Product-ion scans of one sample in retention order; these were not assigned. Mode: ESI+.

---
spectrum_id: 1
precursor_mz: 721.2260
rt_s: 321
moz: [73.0327,80.0591,87.0489,89.0645,102.0730,111.0787,113.0657,117.0971,124.0870,131.0769,133.0927,134.0960,146.1013,155.1069,159.1096,168.1156,175.1053,177.1212,178.1249,199.1356,221.1495]
rel_int: [13,13,15,61,34,4,4,6,39,7,100,7,19,14,3,6,5,41,3,4,8]

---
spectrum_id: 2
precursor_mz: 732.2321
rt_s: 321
moz: [73.0328,80.0591,87.0489,89.0646,102.0729,111.0784,113.0655,117.0971,124.0870,131.0770,133.0927,134.0961,146.1012,155.1069,159.1094,168.1156,175.1053,177.1212,178.1247,199.1356,221.1497]
rel_int: [11,12,13,55,32,3,4,7,36,7,100,7,19,14,3,6,6,42,4,4,8]

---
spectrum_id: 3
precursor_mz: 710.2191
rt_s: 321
moz: [73.0328,80.0590,87.0489,89.0645,102.0729,111.0789,113.0656,117.0970,124.0870,131.0768,133.0926,134.0958,146.1010,155.1073,159.1091,168.1155,175.1053,177.1212,178.1242,199.1353,221.1496]
rel_int: [12,15,15,62,34,4,4,6,40,7,100,7,19,14,3,5,5,39,4,4,8]

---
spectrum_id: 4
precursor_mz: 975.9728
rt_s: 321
moz: [73.0327,80.0589,87.0487,89.0646,102.0729,113.0653,117.0970,124.0870,131.0767,133.0926,134.0961,146.1013,155.1069,159.1099,161.1254,168.1156,175.1053,177.1212,178.1245,190.1295,199.1354,219.1338,221.1496,265.1783,309.2074]
rel_int: [4,5,12,46,18,5,8,24,10,100,7,18,14,5,3,9,9,52,4,4,7,4,14,5,3]

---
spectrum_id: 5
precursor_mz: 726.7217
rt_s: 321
moz: [73.0327,80.0588,87.0490,89.0646,102.0729,111.0783,113.0658,117.0973,124.0869,131.0768,133.0927,134.0958,144.0844,146.1011,155.1072,159.1097,166.0981,168.1154,175.1053,177.1213,178.1245,188.1125,199.1349,221.1499]
rel_int: [13,13,16,66,35,4,4,7,37,7,100,5,8,20,11,3,5,6,5,38,3,3,3,9]

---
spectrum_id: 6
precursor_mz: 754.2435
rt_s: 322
moz: [73.0323,80.0585,87.0484,89.0641,102.0723,111.0781,113.0650,115.0807,117.0962,124.0863,131.0761,133.0920,134.0954,146.1004,155.1061,159.1089,168.1147,175.1043,177.1202,178.1237,199.1343,221.1486]
rel_int: [12,11,15,58,31,3,5,3,7,36,7,100,7,20,14,3,6,6,42,4,4,8]

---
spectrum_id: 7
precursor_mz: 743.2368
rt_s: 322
moz: [73.0324,80.0587,87.0484,89.0641,90.0674,102.0724,111.0784,113.0651,117.0965,124.0864,131.0762,133.0920,134.0956,146.1005,155.1063,159.1092,168.1147,175.1044,177.1202,178.1239,199.1343,221.1486]
rel_int: [10,11,14,57,3,33,3,4,7,39,7,100,6,21,14,3,6,5,42,4,4,8]

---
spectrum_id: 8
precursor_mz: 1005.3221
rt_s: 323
moz: [73.0321,80.0584,87.0485,89.0641,102.0725,113.0648,117.0966,124.0863,131.0763,133.0919,134.0957,146.1003,155.1061,159.1087,161.1243,168.1147,175.1042,177.1203,178.1235,190.1294,199.1345,219.1317,221.1485,243.1624,265.1763]
rel_int: [4,5,12,44,16,6,8,24,9,100,7,18,14,4,4,8,10,51,4,4,7,4,15,4,6]

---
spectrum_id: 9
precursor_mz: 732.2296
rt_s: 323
moz: [73.0323,80.0585,87.0484,89.0642,102.0724,113.0651,117.0964,124.0863,131.0765,133.0919,134.0949,146.1006,155.1064,159.1080,168.1140,175.1042,177.1202,199.1342,221.1490]
rel_int: [11,13,13,58,35,4,6,38,6,100,5,20,11,4,5,5,36,3,6]

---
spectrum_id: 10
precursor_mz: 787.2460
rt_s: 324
moz: [73.0305,80.0568,87.0464,89.0620,102.0700,111.0755,113.0622,117.0937,124.0834,131.0732,133.0889,134.0921,146.0971,155.1025,159.1052,168.1106,175.1001,177.1160,178.1193,199.1295,221.1433]
rel_int: [10,11,14,55,29,3,5,7,36,8,100,6,20,14,3,7,6,44,3,5,9]

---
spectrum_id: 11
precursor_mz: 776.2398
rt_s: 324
moz: [73.0305,80.0567,87.0464,89.0620,90.0654,102.0701,111.0755,113.0621,115.0781,117.0937,124.0835,131.0735,133.0889,134.0923,146.0970,155.1024,159.1051,168.1107,175.1004,177.1161,178.1193,199.1298,221.1434]
rel_int: [10,12,14,57,3,31,3,4,3,7,40,8,100,7,22,15,3,8,6,44,4,4,8]

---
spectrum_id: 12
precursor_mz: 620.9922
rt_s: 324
moz: [73.0306,80.0568,87.0465,89.0620,90.0655,102.0700,111.0753,113.0623,115.0779,117.0935,124.0835,131.0735,133.0889,134.0924,146.0971,155.1026,159.1052,168.1105,175.1001,177.1160,221.1432]
rel_int: [20,19,16,72,3,42,4,3,3,5,41,6,100,6,18,11,3,4,4,34,5]

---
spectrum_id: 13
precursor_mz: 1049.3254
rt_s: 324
moz: [73.0307,80.0568,87.0463,89.0620,102.0699,113.0623,117.0937,124.0835,131.0732,133.0889,134.0921,146.0968,155.1027,159.1048,161.1208,168.1106,175.1003,177.1159,178.1192,190.1246,199.1297,219.1275,221.1431,265.1704,309.1971]
rel_int: [4,4,13,44,15,6,9,21,11,100,7,19,13,4,4,9,10,53,5,4,7,4,16,6,4]

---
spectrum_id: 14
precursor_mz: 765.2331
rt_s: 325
moz: [73.0305,80.0568,87.0463,89.0621,102.0702,111.0748,113.0622,117.0936,124.0834,131.0730,133.0888,134.0922,146.0971,155.1024,168.1102,175.0992,177.1158,178.1194,199.1289,221.1435]
rel_int: [10,12,12,54,31,3,4,6,35,7,100,6,18,15,6,6,42,3,5,8]

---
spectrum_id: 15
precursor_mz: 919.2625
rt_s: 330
moz: [73.0252,80.0510,87.0401,89.0557,102.0627,113.0540,115.0697,117.0854,124.0746,131.0638,133.0794,134.0825,146.0865,155.0913,159.0936,168.0986,175.0878,177.1033,178.1067,190.1107,199.1156,219.1122,221.1276,265.1514]
rel_int: [7,7,15,52,22,6,3,9,31,9,100,7,22,14,5,9,8,50,4,4,6,3,12,4]

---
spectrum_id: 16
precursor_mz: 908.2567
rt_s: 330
moz: [73.0253,80.0509,87.0400,89.0556,102.0627,113.0542,115.0695,117.0850,124.0745,131.0637,133.0793,134.0823,146.0865,155.0914,159.0937,168.0987,175.0873,177.1032,178.1067,190.1103,199.1152,219.1114,221.1273,265.1517]
rel_int: [6,8,15,50,25,6,4,8,33,9,100,7,22,15,4,10,8,49,4,4,6,3,13,4]

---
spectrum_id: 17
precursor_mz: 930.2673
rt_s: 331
moz: [73.0253,80.0511,87.0400,89.0556,102.0627,113.0541,115.0694,117.0852,124.0744,131.0636,133.0793,134.0826,146.0865,155.0912,159.0934,168.0987,175.0875,177.1033,178.1067,190.1104,199.1152,219.1120,221.1274,265.1516]
rel_int: [6,7,13,47,22,5,3,8,31,9,100,7,22,14,4,10,9,51,4,4,6,3,13,5]

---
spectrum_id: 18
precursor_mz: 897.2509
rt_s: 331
moz: [73.0253,80.0507,87.0401,89.0556,102.0627,113.0541,117.0852,124.0744,131.0634,133.0792,134.0823,144.0707,146.0867,155.0913,159.0934,168.0988,175.0874,177.1034,178.1065,190.1108,199.1149,219.1119,221.1275,265.1520]
rel_int: [6,9,14,52,23,5,9,35,8,100,7,3,23,16,4,10,9,52,4,4,7,3,12,4]

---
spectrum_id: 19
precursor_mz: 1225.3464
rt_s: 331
moz: [87.0400,89.0556,102.0625,113.0542,117.0855,124.0746,131.0637,133.0794,134.0822,144.0696,146.0861,155.0913,157.0775,159.0933,161.1094,166.0821,168.0982,175.0881,177.1034,178.1069,188.0935,190.1102,199.1150,201.1019,219.1126,221.1275,265.1517,309.1762]
rel_int: [14,44,8,6,10,15,10,100,7,4,11,8,3,5,5,4,8,10,53,5,4,4,5,4,6,17,7,5]

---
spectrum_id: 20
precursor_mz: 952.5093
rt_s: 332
moz: [73.0237,80.0491,87.0382,89.0536,102.0603,113.0516,115.0668,117.0826,124.0716,131.0607,133.0763,134.0795,144.0665,146.0832,155.0876,159.0901,166.0782,168.0946,175.0838,177.0992,178.1021,190.1061,199.1110,219.1070,221.1223,265.1454]
rel_int: [6,7,15,51,21,6,4,9,30,9,100,7,4,21,13,4,4,9,9,51,4,4,7,4,14,5]

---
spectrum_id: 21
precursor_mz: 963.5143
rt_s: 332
moz: [73.0238,80.0493,87.0382,89.0536,102.0604,113.0519,115.0674,117.0826,124.0717,131.0609,133.0763,134.0795,144.0665,146.0832,155.0878,159.0897,161.1058,166.0786,168.0948,175.0836,177.0994,178.1026,190.1061,199.1108,219.1072,221.1223,265.1458,309.1689]
rel_int: [4,6,14,47,20,6,4,9,28,9,100,7,4,21,14,5,4,4,10,9,53,4,5,7,4,15,5,3]

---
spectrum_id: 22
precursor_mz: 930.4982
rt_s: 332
moz: [73.0240,80.0494,87.0382,89.0535,102.0604,113.0516,115.0663,117.0827,124.0717,131.0605,133.0763,134.0789,144.0667,146.0833,155.0879,159.0901,161.1057,166.0779,168.0949,175.0840,177.0993,178.1031,190.1056,199.1108,219.1070,221.1220,265.1449]
rel_int: [6,9,14,49,22,6,4,8,33,9,100,7,4,20,16,4,4,4,9,9,53,4,4,6,3,13,4]

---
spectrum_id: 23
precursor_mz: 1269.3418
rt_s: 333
moz: [87.0384,89.0535,102.0603,113.0516,115.0671,117.0828,124.0716,131.0609,133.0763,134.0800,144.0669,146.0831,155.0877,159.0897,161.1059,166.0786,168.0945,175.0837,177.0990,178.1029,188.0897,199.1105,201.0975,219.1063,221.1221,265.1451,309.1687,353.1911]
rel_int: [11,42,9,7,3,9,14,10,100,8,4,11,7,6,5,5,8,13,56,4,3,6,3,4,16,7,6,4]

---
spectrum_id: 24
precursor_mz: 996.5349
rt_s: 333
moz: [73.0239,80.0493,87.0385,89.0539,102.0608,113.0521,115.0675,117.0829,124.0721,131.0614,133.0767,134.0800,144.0667,146.0837,155.0883,159.0905,161.1061,166.0785,168.0953,175.0841,177.1000,178.1032,188.0907,190.1067,199.1117,219.1080,221.1232,265.1467]
rel_int: [5,5,14,50,17,6,3,10,26,9,100,6,6,20,12,5,4,6,11,10,52,4,4,5,7,4,14,5]

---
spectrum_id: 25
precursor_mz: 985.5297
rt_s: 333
moz: [73.0242,80.0496,87.0384,89.0539,102.0608,113.0518,115.0673,117.0832,124.0721,131.0610,133.0767,134.0801,144.0672,146.0839,155.0884,159.0905,161.1056,166.0790,168.0955,175.0844,177.0997,178.1030,188.0901,190.1070,199.1119,219.1071,221.1230,265.1467]
rel_int: [5,6,13,47,20,6,4,10,28,9,100,6,6,20,12,5,4,7,10,9,50,4,4,5,6,4,14,5]

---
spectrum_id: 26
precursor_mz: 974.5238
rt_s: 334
moz: [73.0242,80.0494,87.0384,89.0539,102.0607,113.0520,117.0829,124.0720,131.0612,133.0767,134.0801,144.0673,146.0835,155.0885,159.0907,161.1061,166.0790,168.0955,175.0843,177.1002,178.1032,188.0900,190.1069,199.1115,210.1022,219.1063,221.1231,265.1462]
rel_int: [4,6,12,50,19,6,8,27,9,100,6,6,19,12,4,3,6,11,9,52,5,4,5,6,3,3,15,5]

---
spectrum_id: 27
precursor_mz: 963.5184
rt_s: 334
moz: [73.0240,80.0490,87.0385,89.0539,102.0606,113.0519,115.0675,117.0829,124.0721,131.0613,133.0766,134.0799,144.0674,146.0837,155.0881,159.0906,166.0783,168.0952,175.0847,177.0998,178.1033,188.0905,190.1074,199.1113,210.1021,219.1063,221.1237,265.1468]
rel_int: [6,6,14,47,18,6,4,9,28,9,100,6,6,20,13,4,7,10,9,52,4,5,5,6,4,4,14,3]

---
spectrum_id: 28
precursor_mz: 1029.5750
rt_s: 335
moz: [73.0256,87.0403,89.0561,102.0631,113.0548,117.0860,124.0752,131.0644,133.0798,134.0828,144.0705,146.0873,155.0921,157.0782,159.0944,166.0823,168.0991,175.0884,177.1040,178.1077,188.0944,190.1122,199.1167,210.1074,219.1131,221.1289,232.1190,265.1521]
rel_int: [4,14,46,13,5,9,22,9,100,7,11,17,10,4,5,12,9,9,55,4,8,5,6,5,4,15,5,7]

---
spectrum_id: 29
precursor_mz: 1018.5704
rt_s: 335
moz: [87.0402,89.0559,102.0630,113.0546,117.0853,124.0751,131.0644,133.0799,134.0828,144.0703,146.0873,155.0920,157.0779,159.0938,166.0828,168.0989,175.0883,177.1039,178.1068,188.0950,190.1115,199.1160,210.1071,219.1123,221.1283,232.1184,254.1324,265.1520]
rel_int: [13,45,15,6,10,23,10,100,7,11,19,10,4,6,13,8,10,56,4,8,4,5,5,5,15,4,4,4]

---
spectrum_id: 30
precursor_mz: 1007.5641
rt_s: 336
moz: [73.0255,87.0404,89.0560,102.0631,113.0549,117.0856,124.0752,131.0641,133.0798,134.0835,144.0705,146.0876,155.0926,157.0794,159.0947,166.0823,168.0993,175.0882,177.1038,178.1077,188.0941,190.1117,199.1164,210.1065,219.1116,221.1275,265.1523,309.1779]
rel_int: [4,14,46,15,6,9,22,10,100,6,13,16,12,4,6,12,8,9,52,4,8,5,5,6,4,14,5,4]

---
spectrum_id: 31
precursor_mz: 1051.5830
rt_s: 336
moz: [73.0257,87.0406,89.0560,102.0633,113.0545,117.0855,124.0751,131.0643,133.0798,134.0831,144.0704,146.0870,155.0919,157.0780,159.0950,161.1096,166.0829,168.0994,175.0884,177.1041,188.0946,190.1114,199.1173,210.1065,219.1127,221.1277,232.1188,265.1523]
rel_int: [4,11,46,13,6,9,19,8,100,6,14,16,10,5,6,4,15,9,11,50,11,5,5,7,5,15,5,6]

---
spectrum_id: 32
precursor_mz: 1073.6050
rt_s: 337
moz: [80.0518,87.0411,89.0566,102.0638,113.0554,117.0868,124.0760,131.0652,133.0811,134.0847,144.0715,146.0884,155.0933,159.0954,161.1107,166.0842,168.1005,175.0905,177.1057,188.0966,190.1127,201.1035,210.1078,219.1127,221.1305,232.1206,254.1350,265.1550]
rel_int: [5,10,47,14,7,10,18,7,100,5,19,15,8,5,6,19,7,8,56,15,6,5,8,5,16,6,5,6]

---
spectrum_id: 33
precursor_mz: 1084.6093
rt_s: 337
moz: [87.0415,89.0567,102.0642,113.0561,115.0711,117.0863,124.0761,131.0658,133.0809,134.0851,144.0717,146.0885,155.0940,157.0796,159.0959,166.0838,168.1016,175.0896,177.1060,188.0966,190.1132,199.1185,210.1091,221.1309,232.1212,245.1275,254.1328,265.1542]
rel_int: [12,49,8,6,4,12,18,11,100,7,17,14,7,4,6,22,6,9,54,14,4,5,8,14,8,4,5,6]

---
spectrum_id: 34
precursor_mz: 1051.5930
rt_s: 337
moz: [87.0414,89.0568,102.0648,113.0549,117.0873,124.0759,131.0653,133.0812,134.0848,144.0718,146.0888,155.0921,157.0785,159.0964,166.0838,168.1015,175.0892,177.1061,178.1112,188.0953,199.1175,210.1083,219.1148,221.1309,232.1194,254.1346,265.1557,375.1837]
rel_int: [11,41,10,5,12,21,5,100,8,25,18,6,5,5,19,8,10,51,6,15,6,10,4,16,4,4,6,4]

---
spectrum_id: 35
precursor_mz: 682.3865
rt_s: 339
moz: [73.0263,80.0520,87.0415,89.0567,102.0640,117.0868,124.0762,131.0649,133.0810,134.0843,144.0718,146.0884,155.0930,166.0841,168.1006,175.0893,177.1057,178.1091,188.0965,190.1130,210.1086,221.1313,232.1206,393.1967,525.2694,569.2949,613.3199,657.3416]
rel_int: [12,13,13,54,27,6,34,7,100,6,19,19,7,19,9,6,52,5,12,5,7,13,6,5,4,5,5,5]

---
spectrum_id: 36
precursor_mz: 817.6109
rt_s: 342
moz: [337.2643,355.2756,356.2789,357.2821,373.2866,374.2899]
rel_int: [4,100,28,4,61,17]

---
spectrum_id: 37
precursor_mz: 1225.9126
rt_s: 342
moz: [355.2759,356.2792,373.2870,374.2905,375.2935,391.2982,799.6003,800.6030,817.6110,818.6144,819.6177]
rel_int: [57,15,100,27,4,7,8,4,26,14,4]

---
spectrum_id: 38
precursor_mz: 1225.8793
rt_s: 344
moz: [355.2661,356.2699,373.2766,374.2798,375.2849,391.2870,799.5779,800.5807,817.5892,818.5906,819.5911]
rel_int: [61,15,100,27,3,7,7,3,22,11,3]

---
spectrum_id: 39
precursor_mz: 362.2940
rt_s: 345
moz: [91.0513,117.0665,119.0817,120.0846,242.2041,270.2359,362.2940]
rel_int: [8,4,100,6,18,5,17]

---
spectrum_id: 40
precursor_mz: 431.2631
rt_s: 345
moz: [85.0256,97.0629,119.0825,121.0987,123.0380,123.0785,136.0845,137.0502,137.0915,145.0984,159.1148,165.0865,166.0880,173.0915,205.1165,209.0733,245.0398,246.0437,254.1927,273.1745,285.0709,325.2290,355.2530,356.2561,395.2889,413.2846,429.2469,431.2639]
rel_int: [2,1,1,1,2,2,1,1,1,2,1,19,2,1,1,1,10,2,1,2,2,1,3,1,1,2,4,100]

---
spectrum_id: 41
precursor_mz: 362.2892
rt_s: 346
moz: [91.0505,92.0539,119.0807,242.2014,270.2310,271.2343,362.2894]
rel_int: [58,5,19,4,94,12,100]

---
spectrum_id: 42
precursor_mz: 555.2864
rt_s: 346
moz: [73.0254,80.0515,85.0249,87.0401,89.0557,102.0628,111.0683,124.0753,130.0800,131.0607,133.0800,134.0834,137.0562,144.0706,144.0955,146.0876,166.0828,168.0997,174.0658,177.1048,188.0928,189.1557,274.0989,333.1906,437.2163,481.2395,525.2648,555.2861]
rel_int: [37,22,14,13,77,35,9,40,13,6,100,7,11,19,13,17,9,10,8,55,6,6,10,13,6,9,6,78]

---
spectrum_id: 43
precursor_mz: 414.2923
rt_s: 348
moz: [95.0843,105.0678,107.0837,109.0994,119.0830,121.0982,133.0983,135.1141,145.0986,147.1134,149.1287,158.0783,159.1138,161.1290,163.1443,175.1443,177.1246,185.1301,187.1446,189.1605,199.1438,201.1596,211.1433,213.1611,215.1758,321.2517,339.2624,414.2915]
rel_int: [27,25,37,31,27,35,56,40,41,52,36,36,55,47,22,37,30,21,27,23,24,100,26,22,67,45,73,56]

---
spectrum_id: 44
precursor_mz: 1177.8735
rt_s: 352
moz: [87.0429,89.0585,102.0665,124.0799,133.0841,144.0743,146.0922,177.1104,221.1384,303.1678,313.1507,339.2654,340.2657,357.2755,358.2783,359.2802,375.2823,615.3087]
rel_int: [3,8,3,3,15,3,5,13,5,5,4,6,4,100,34,3,5,9]

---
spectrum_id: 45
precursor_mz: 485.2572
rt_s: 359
moz: [103.0366,162.1086,163.1115,324.1552,426.1841]
rel_int: [4,100,11,5,12]

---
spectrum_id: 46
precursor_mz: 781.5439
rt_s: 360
moz: [89.0582,124.0783,133.0829,144.0738,145.0978,149.0561,151.1083,159.1124,166.0832,177.1077,247.1643,319.2356,337.2452,338.2469,355.2551,356.2590,357.2633,373.2651,374.2670,391.2754,392.2786,393.2818]
rel_int: [6,4,15,3,3,6,6,5,4,7,3,4,25,6,100,29,5,31,6,79,24,3]

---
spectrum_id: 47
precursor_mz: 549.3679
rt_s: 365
moz: [89.0599,123.0421,133.0849,176.1113,177.1107,200.1095,218.1257,262.1618,306.1811,324.1830,325.1879,332.1885,350.2079,355.2595,368.2082,369.2117,376.2142,394.2314,412.2352,413.2383,456.2790,468.2987,469.3006,470.2996,500.3072,512.3408,544.3352,547.3786]
rel_int: [12,7,6,11,4,5,5,5,7,20,5,5,8,4,26,6,6,7,37,10,6,100,33,10,6,10,6,21]

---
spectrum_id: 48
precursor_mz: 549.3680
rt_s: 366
moz: [89.0593,97.0642,123.0404,133.0840,137.0581,176.1118,177.1111,181.0841,197.0774,209.0771,262.1490,280.1562,306.1854,324.1826,350.2108,368.2088,376.2135,394.2305,412.1849,412.2347,413.2396,438.2639,468.2968,469.3001,470.3014,500.3075,512.3386,547.3746]
rel_int: [12,6,11,10,6,10,7,7,6,9,6,5,9,16,9,25,11,8,11,37,9,5,100,22,8,5,14,18]

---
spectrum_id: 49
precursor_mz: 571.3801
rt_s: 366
moz: [89.0596,123.0414,123.0801,124.0790,133.0855,137.0573,165.0961,176.1081,177.1121,181.0833,183.0610,193.0825,197.0798,209.0767,306.1776,324.1810,329.1586,350.2090,368.2101,394.2300,412.2343,413.2434,456.2615,468.2986,469.3029,470.3027,512.3356,556.3677]
rel_int: [30,15,9,8,18,8,8,9,9,17,10,7,11,8,7,17,8,11,31,8,25,11,10,100,27,8,14,16]

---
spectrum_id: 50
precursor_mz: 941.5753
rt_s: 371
moz: [453.3333,471.3441,472.3485,551.3026,552.3040,553.3070]
rel_int: [8,15,4,100,35,10]

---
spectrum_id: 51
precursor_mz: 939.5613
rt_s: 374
moz: [453.3353,471.3438,472.3484,551.3015,552.3049,553.3054]
rel_int: [4,10,3,100,36,9]

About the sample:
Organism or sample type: Homo sapiens
MS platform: maXis
Extract: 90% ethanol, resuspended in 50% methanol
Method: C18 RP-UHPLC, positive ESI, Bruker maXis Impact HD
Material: feces (swab extract)
Study: feeding study
Tags: human, fecal, swab wash test
